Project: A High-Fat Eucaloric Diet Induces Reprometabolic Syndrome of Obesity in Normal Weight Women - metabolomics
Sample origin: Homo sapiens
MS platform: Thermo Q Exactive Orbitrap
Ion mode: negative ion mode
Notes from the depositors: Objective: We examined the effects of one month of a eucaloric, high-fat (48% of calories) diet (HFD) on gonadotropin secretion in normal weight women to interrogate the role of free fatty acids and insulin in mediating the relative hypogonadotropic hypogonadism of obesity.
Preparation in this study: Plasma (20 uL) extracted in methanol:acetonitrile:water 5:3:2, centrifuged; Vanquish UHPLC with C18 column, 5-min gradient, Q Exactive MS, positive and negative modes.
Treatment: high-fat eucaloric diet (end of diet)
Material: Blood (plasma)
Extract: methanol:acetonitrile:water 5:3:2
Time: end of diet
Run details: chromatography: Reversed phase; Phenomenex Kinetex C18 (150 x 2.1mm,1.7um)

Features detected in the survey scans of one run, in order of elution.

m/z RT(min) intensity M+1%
142.974 0.07 9.0e3 -
190.928 0.07 8.9e3 -
118.926 0.11 1.2e5 -
180.972 0.12 9.5e3 -
166.956 0.13 9.9e3 -
94.976 0.16 2.7e4 -
115.002 0.16 1.9e4 -
131.035 0.16 1.8e4 -
194.988 0.16 9.2e3 -
118.926 0.19 1.1e5 -
116.924 0.19 2.8e4 -
311.902 0.19 1.2e4 -
180.077 0.19 1.0e4 -
127.977 0.19 9.2e3 -
196.910 0.19 9.0e3 -
83.026 0.21 1.8e4 -
132.953 0.21 1.0e4 -
210.913 0.22 9.5e3 -
116.961 0.23 1.6e4 -
131.035 0.25 1.1e4 -
124.003 0.26 1.1e4 -
118.926 0.27 1.5e5 -
116.924 0.27 3.0e4 -
115.002 0.27 1.3e4 -
138.018 0.27 1.2e4 -
210.900 0.27 1.1e4 -
128.070 0.27 1.1e4 -
117.931 0.27 1.1e4 -
236.912 0.27 9.9e3 -
258.923 0.27 9.9e3 -
155.009 0.27 9.4e3 -
178.941 0.27 9.3e3 -
218.950 0.27 9.0e3 -
168.972 0.27 8.9e3 -
161.913 0.28 1.1e4 -
164.956 0.28 1.1e4 -
132.953 0.33 9.5e3 -
229.930 0.34 1.1e4 -
89.013 0.35 1.1e4 -
94.982 0.37 2.3e4 -
241.945 0.40 9.2e3 -
142.995 0.40 9.1e3 -
112.984 0.42 3.8e5 -
94.983 0.42 1.1e4 -
166.956 0.42 1.0e4 -
118.926 0.43 1.2e5 -
94.982 0.43 2.2e4 -
172.965 0.43 1.2e4 -
270.943 0.43 9.9e3 -
169.086 0.43 9.8e3 -
142.013 0.44 1.1e4 -
154.935 0.44 1.0e4 -
196.936 0.46 1.0e4 -
216.853 0.46 8.8e4 -
465.971 0.47 3.6e5 -
718.993 0.47 2.2e5 -
259.013 0.47 3.5e5 -
368.985 0.47 2.4e5 -
161.960 0.47 1.9e5 -
230.982 0.47 1.7e5 -
87.001 0.47 1.4e5 -
188.947 0.47 1.1e5 -
370.981 0.47 9.8e4 -
363.996 0.47 8.3e4 -
693.014 0.48 3.4e5 -
299.008 0.48 3.0e5 -
692.015 0.48 2.9e5 -
694.013 0.48 2.9e5 -
317.991 0.48 2.2e5 -
522.507 0.48 1.8e5 -
521.008 0.48 1.6e5 102
420.010 0.48 1.6e5 -
697.511 0.48 1.6e5 -
345.985 0.48 1.5e5 -
445.969 0.48 1.5e5 -
695.512 0.48 1.2e5 -
686.527 0.48 2.3e5 108
290.005 0.48 1.7e5 -
86.751 0.48 1.3e5 -
339.014 0.49 3.8e5 23
678.540 0.49 2.5e5 -
677.541 0.49 2.1e5 -
217.003 0.49 1.4e5 -
257.008 0.49 1.2e5 -
262.009 0.49 1.0e5 -
292.001 0.49 7.6e4 -
113.059 0.49 4.7e4 -
202.987 0.50 2.0e5 -
229.984 0.50 1.3e5 -
501.537 0.50 1.1e5 -
169.977 0.50 1.7e5 -
833.073 0.50 1.4e5 -
305.063 0.50 1.1e5 -
172.008 0.51 3.4e5 -
969.131 0.51 2.4e5 -
212.959 0.51 2.3e5 -
82.258 0.51 2.2e5 -
263.010 0.51 2.2e5 -
214.025 0.51 2.1e5 -
73.231 0.51 2.1e5 -
140.002 0.51 2.0e5 -
681.036 0.51 2.0e5 -
316.993 0.51 2.0e5 -
163.003 0.51 1.9e5 -
186.979 0.51 1.8e5 -
659.570 0.51 1.8e5 -
259.019 0.51 1.7e5 -
256.001 0.51 1.5e5 -
375.036 0.51 1.5e5 -
446.966 0.51 1.5e5 -
286.982 0.51 1.4e5 -
188.971 0.51 1.3e5 -
97.967 0.51 1.3e5 -
228.991 0.51 1.3e5 -
332.028 0.51 1.3e5 -
125.986 0.51 1.1e5 -
185.994 0.51 9.0e4 -
776.015 0.51 8.4e4 -
228.075 0.51 8.3e4 -
240.043 0.51 7.9e4 -
158.045 0.51 3.9e5 -
100.039 0.51 3.3e5 -
101.047 0.51 3.2e5 -
405.028 0.51 3.2e5 -
583.175 0.51 2.6e5 -
299.020 0.51 2.5e5 -
271.025 0.51 2.3e5 -
663.062 0.51 2.1e5 -
211.987 0.51 2.0e5 -
505.034 0.51 1.8e5 -
176.495 0.51 1.5e5 -
254.994 0.51 1.3e5 -
345.026 0.51 1.3e5 -
683.034 0.51 9.0e4 -
244.001 0.51 8.4e4 -
69.014 0.51 8.1e4 -
194.927 0.52 3.8e5 -
486.061 0.52 3.7e5 -
72.771 0.52 3.6e5 -
130.032 0.52 3.6e5 -
160.024 0.52 3.5e5 -
231.062 0.52 3.3e5 -
177.992 0.52 3.3e5 -
444.970 0.52 3.2e5 -
327.015 0.52 3.0e5 -
330.095 0.52 3.0e5 -
757.042 0.52 2.7e5 -
207.014 0.52 2.6e5 -
114.932 0.52 2.4e5 -
111.928 0.52 2.1e5 -
85.028 0.52 2.0e5 -
273.073 0.52 1.9e5 -
496.046 0.52 1.9e5 -
337.021 0.52 1.8e5 -
649.046 0.52 1.8e5 -
283.026 0.52 1.7e5 -
361.020 0.52 1.6e5 -
167.978 0.52 1.6e5 -
133.032 0.52 1.5e5 -
719.091 0.52 1.4e5 -
391.009 0.52 1.3e5 -
387.036 0.52 1.3e5 -
98.963 0.52 1.3e5 -
97.958 0.52 1.1e5 -
254.982 0.52 1.1e5 -
404.952 0.52 1.1e5 -
323.001 0.52 1.1e5 -
402.954 0.52 2.9e5 -
209.030 0.52 1.9e5 -
775.015 0.52 1.6e5 -
543.038 0.52 1.3e5 -
129.066 0.52 8.0e4 -
229.083 0.52 7.0e4 -
206.860 0.53 1.6e5 -
163.024 0.53 1.2e5 -
430.988 0.53 8.9e4 -
127.014 0.53 8.8e4 -
173.056 0.53 3.2e5 -
174.828 0.53 2.6e5 -
102.018 0.53 2.3e5 -
147.029 0.53 2.3e5 -
154.898 0.53 1.2e5 -
367.005 0.53 1.1e5 -
256.991 0.53 9.9e4 -
438.932 0.53 7.4e4 -
378.019 0.54 3.3e5 -
208.867 0.54 2.5e5 -
411.031 0.54 2.2e5 -
446.976 0.54 1.9e5 -
152.045 0.54 1.6e5 -
772.009 0.54 1.4e5 -
194.937 0.54 1.3e5 -
172.027 0.54 1.3e5 -
351.977 0.54 1.2e5 -
420.927 0.54 1.1e5 -
176.825 0.54 9.7e4 -
422.923 0.54 7.0e4 -
293.993 0.54 6.6e4 -
123.979 0.54 5.7e4 -
206.869 0.54 3.7e5 -
